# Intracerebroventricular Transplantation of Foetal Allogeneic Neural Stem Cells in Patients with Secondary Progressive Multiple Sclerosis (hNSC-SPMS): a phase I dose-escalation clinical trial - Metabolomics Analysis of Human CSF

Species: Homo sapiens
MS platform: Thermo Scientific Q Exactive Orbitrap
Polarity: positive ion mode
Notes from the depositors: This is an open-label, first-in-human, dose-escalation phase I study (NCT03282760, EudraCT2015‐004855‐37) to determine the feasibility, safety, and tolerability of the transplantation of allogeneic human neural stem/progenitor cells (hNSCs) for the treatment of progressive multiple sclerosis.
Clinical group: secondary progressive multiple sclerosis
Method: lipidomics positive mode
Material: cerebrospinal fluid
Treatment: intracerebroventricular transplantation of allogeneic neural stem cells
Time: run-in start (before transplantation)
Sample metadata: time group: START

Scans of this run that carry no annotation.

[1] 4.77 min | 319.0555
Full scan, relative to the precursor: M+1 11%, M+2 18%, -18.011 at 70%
    m/z (Th)          int
      55.218           48
      57.215           48
      67.792           52
      90.109           60
      95.351           72
     132.317           59
     165.716           64
     166.272           67
     271.967           63
     294.981          100

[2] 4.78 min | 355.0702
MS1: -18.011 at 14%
    m/z (Th)          int
      67.913           18
      91.058          100
     210.119           17
     246.730           22
     285.008           52

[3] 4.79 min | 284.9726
    m/z (Th)          int
      61.915           19
      78.896           21
     225.043           55
     227.041           37
     241.955           23
     251.033           27
     261.030          100
     278.323           24

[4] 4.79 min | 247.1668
    m/z (Th)          int
      59.004            6
     104.993           34
     121.017            9
     121.994           12
     124.087          100
     140.004           16
     145.010           15
     163.020            8
     182.050           11
     205.988           30
     206.005            7

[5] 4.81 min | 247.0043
    m/z (Th)          int
      59.984            6
      62.983            8
     104.993           59
     121.994           10
     124.087          100
     140.004            9
     163.020            8
     164.029            7
     205.004           17
     205.988           27

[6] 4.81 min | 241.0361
    m/z (Th)          int
      98.076           13
      98.976           67
     116.986           80
     133.938           10
     134.997          100
     140.002           14
     153.007           20
     158.013           42
     158.972           18
     176.983           64
     177.045           15
     223.064           35
     225.043           76

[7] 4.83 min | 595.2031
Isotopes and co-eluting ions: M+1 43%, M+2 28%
    m/z (Th)          int
      59.061           94
      89.105           84
     354.037           85
     363.930          100
     506.907           89

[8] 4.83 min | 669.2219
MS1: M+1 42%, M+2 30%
    m/z (Th)          int
      52.036           53
      59.061          100
     261.097           62
     522.958           56
     647.695           57

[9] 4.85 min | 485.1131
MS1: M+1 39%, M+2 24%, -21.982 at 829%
    m/z (Th)          int
      54.061           45
      69.957           52
      86.917           57
     106.907           51
     364.920           55
     441.184           63
     485.109          100

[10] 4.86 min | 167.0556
    m/z (Th)          int
      80.055           13
      86.991           14
     117.029           14
     149.023           86
     167.056          100

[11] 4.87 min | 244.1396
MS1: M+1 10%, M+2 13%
    m/z (Th)          int
      57.034            8
      61.912            8
      63.945            8
      67.075            9
     119.019          100
     137.030           72
     142.035           72
     160.045           34
     161.066           85
     179.076           99
     194.952            9
     204.766           10

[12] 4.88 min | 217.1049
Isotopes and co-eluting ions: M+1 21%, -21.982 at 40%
    m/z (Th)          int
      61.110           14
      76.230           12
      87.651           11
      91.998           15
     148.548           13
     217.105          100

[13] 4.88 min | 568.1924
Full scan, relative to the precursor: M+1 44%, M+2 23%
    m/z (Th)          int
      50.483           81
      73.929           89
     147.866          100
     217.077           96

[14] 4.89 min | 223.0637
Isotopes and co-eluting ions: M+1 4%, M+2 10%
    m/z (Th)          int
      82.929            9
     180.898           11
     207.033           15
     223.064          100

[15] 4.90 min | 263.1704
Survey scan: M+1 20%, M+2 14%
    m/z (Th)          int
     119.019           92
     137.029           52
     161.066          100
     179.076           63

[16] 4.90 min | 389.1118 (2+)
    m/z (Th)          int
      51.436           68
      53.925           67
      69.331           73
      80.843           83
      86.295           73
      86.705           73
      88.234           72
     158.834           81
     167.055           82
     192.061           92
     196.942           79
     228.963          100

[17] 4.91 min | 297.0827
    m/z (Th)          int
      66.895            8
      91.058           17
     133.942            9
     149.182           10
     225.043           10
     256.263           23
     266.999           20
     281.052           28
     283.031          100

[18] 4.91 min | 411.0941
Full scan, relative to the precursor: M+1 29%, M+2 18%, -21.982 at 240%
    m/z (Th)          int
      53.359           66
      59.367           78
      78.133           78
      89.877           84
      93.651           79
      98.744           74
     411.095          100

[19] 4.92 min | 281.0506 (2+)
    m/z (Th)          int
      64.761            9
      66.878            8
      95.930            9
      98.709           10
      99.376            9
     115.890           11
     283.031           25
     299.062          100

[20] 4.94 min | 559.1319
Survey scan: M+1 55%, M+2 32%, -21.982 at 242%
    m/z (Th)          int
      55.053           65
      98.136          100
     211.984           81
     369.445           80

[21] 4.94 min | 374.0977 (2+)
    m/z (Th)          int
      58.028           23
      73.048           35
      91.058          100
     123.778           30
     169.032           31
     214.845           37
     292.512           39
     306.705           33

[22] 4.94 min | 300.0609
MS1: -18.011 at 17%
    m/z (Th)          int
      50.913           31
      69.083           38
     118.091           44
     131.100           41
     250.979           50
     258.305           48
     283.324           44
     300.062          100

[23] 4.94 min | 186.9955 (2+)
    m/z (Th)          int
      53.368           14
      56.792           17
      58.310           15
      88.171           18
     104.332           16
     104.993          100
     126.350           19
     145.097           30
     203.432           21

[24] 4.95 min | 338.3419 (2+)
    m/z (Th)          int
      50.983            8
      63.537            8
      64.628            9
      65.553            9
      66.222            8
      66.357            9
      66.452            8
      66.887           10
      89.655           11
      91.796           10
     103.419           10
     109.745           11
     299.061          100

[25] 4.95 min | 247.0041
    m/z (Th)          int
      76.987           12
      82.946           43
     104.993           79
     124.087          100
     169.866           14
     230.075           16

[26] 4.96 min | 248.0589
    m/z (Th)          int
      89.063           79
     114.887           89
     174.889          100
     184.238           91

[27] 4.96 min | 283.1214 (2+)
    m/z (Th)          int
      53.546            4
      59.283            5
      66.413            5
      87.064            5
     115.268            5
     142.206            5
     166.383            5
     223.064           70
     225.043          100
     227.023           13
     247.098            5
     289.899            6
     301.061            7

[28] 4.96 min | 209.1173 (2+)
    m/z (Th)          int
      56.390            3
      57.121            3
      73.993            4
      76.558            3
      92.161            4
      93.303            4
      98.264            5
     107.050            5
     135.081           49
     149.024           17
     149.045           12
     167.055          100
     169.035            5

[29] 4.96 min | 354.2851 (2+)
    m/z (Th)          int
      53.045           26
      57.369           31
      90.938           42
     103.076          100
     104.355           34
     125.279           34
     191.086           34

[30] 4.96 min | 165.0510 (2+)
    m/z (Th)          int
      63.127           11
      66.251           12
      92.228           11
     119.019           64
     137.029           48
     142.035          100
     150.838           12
     160.045           46

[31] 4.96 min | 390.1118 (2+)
    m/z (Th)          int
      60.484           75
      68.482           81
      78.203           73
      84.231           95
      91.614           78
     140.291           79
     142.468           96
     192.423           88
     280.853           88
     305.142           82
     324.230          100

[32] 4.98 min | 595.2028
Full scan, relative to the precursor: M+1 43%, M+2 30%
    m/z (Th)          int
      59.061          100
      63.929           42
      67.994           41
     123.852           47
     146.966           45
     247.002           51
     296.277           68
     387.447           56
     389.178           58
     395.892           49
     395.943           51
     453.362           62

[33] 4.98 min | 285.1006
    m/z (Th)          int
     133.165           39
     139.992           47
     225.042          100
     227.040           63

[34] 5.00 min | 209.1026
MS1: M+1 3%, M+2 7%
    m/z (Th)          int
      61.040            5
      70.974            4
      85.958            4
      92.932            4
     107.049            6
     135.080           45
     149.023           12
     149.045           11
     159.946            5
     167.055          100
     169.035            7
